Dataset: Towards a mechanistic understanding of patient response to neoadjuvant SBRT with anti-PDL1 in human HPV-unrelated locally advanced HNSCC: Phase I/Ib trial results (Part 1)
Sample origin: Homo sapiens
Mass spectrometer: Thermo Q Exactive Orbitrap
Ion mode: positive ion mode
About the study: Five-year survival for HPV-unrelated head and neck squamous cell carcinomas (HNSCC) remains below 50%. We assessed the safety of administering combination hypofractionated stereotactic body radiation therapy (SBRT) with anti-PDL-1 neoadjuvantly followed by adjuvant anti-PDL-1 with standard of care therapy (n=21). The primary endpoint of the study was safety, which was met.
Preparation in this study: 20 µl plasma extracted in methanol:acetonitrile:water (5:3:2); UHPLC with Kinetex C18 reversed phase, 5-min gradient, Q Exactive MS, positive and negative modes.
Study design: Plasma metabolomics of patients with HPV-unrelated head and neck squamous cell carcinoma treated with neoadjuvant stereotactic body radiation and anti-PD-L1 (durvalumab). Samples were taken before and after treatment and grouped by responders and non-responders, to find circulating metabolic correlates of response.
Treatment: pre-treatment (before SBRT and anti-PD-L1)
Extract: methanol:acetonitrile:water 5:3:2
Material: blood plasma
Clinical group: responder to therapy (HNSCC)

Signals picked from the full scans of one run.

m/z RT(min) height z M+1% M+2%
123.049 3.79 9.3e5 - - -
164.067 3.79 8.1e5 1 10 17
95.045 3.79 7.7e5 - - -
810.600 3.79 7.3e5 1 57 14
90.527 3.79 6.7e5 - - -
398.762 3.79 5.9e5 2 50 -
178.991 3.79 5.9e5 - - -
94.546 3.79 5.7e5 - - -
208.039 3.79 5.7e5 - - -
808.584 3.79 4.4e5 1 49 -
73.533 3.79 4.4e5 - - -
806.569 3.79 3.9e5 1 46 -
94.547 3.79 3.7e5 - - -
104.031 3.79 3.6e5 - - -
180.044 3.79 3.3e5 - - -
784.584 3.80 1.1e6 1 45 -
279.647 3.80 3.3e5 2 32 -
147.077 3.80 3.3e5 - - -
774.600 3.80 3.9e5 1 54 -
758.569 3.81 4.5e6 1 46 -
703.575 3.81 2.3e6 - - -
760.584 3.81 1.8e6 1 43 13
108.023 3.81 1.0e6 - - -
184.073 3.81 9.5e5 - - -
138.055 3.81 3.5e5 - - -
84.058 3.81 5.2e5 - - -
704.578 3.82 9.8e5 - - -
468.309 3.82 8.3e5 1 21 -
544.339 3.82 4.3e5 1 37 -
520.340 3.83 3.7e6 1 26 -
154.990 3.83 1.4e6 - - -
496.340 3.83 1.0e6 1 28 7
149.988 3.83 6.5e5 - - -
139.988 3.83 3.0e5 - - -
110.020 3.84 4.7e6 - - -
522.356 3.84 3.1e6 1 31 -
84.082 3.84 2.4e6 1 7 -
130.522 3.84 1.0e6 - - -
343.286 3.84 7.7e5 2 43 -
131.534 3.84 7.2e5 - - -
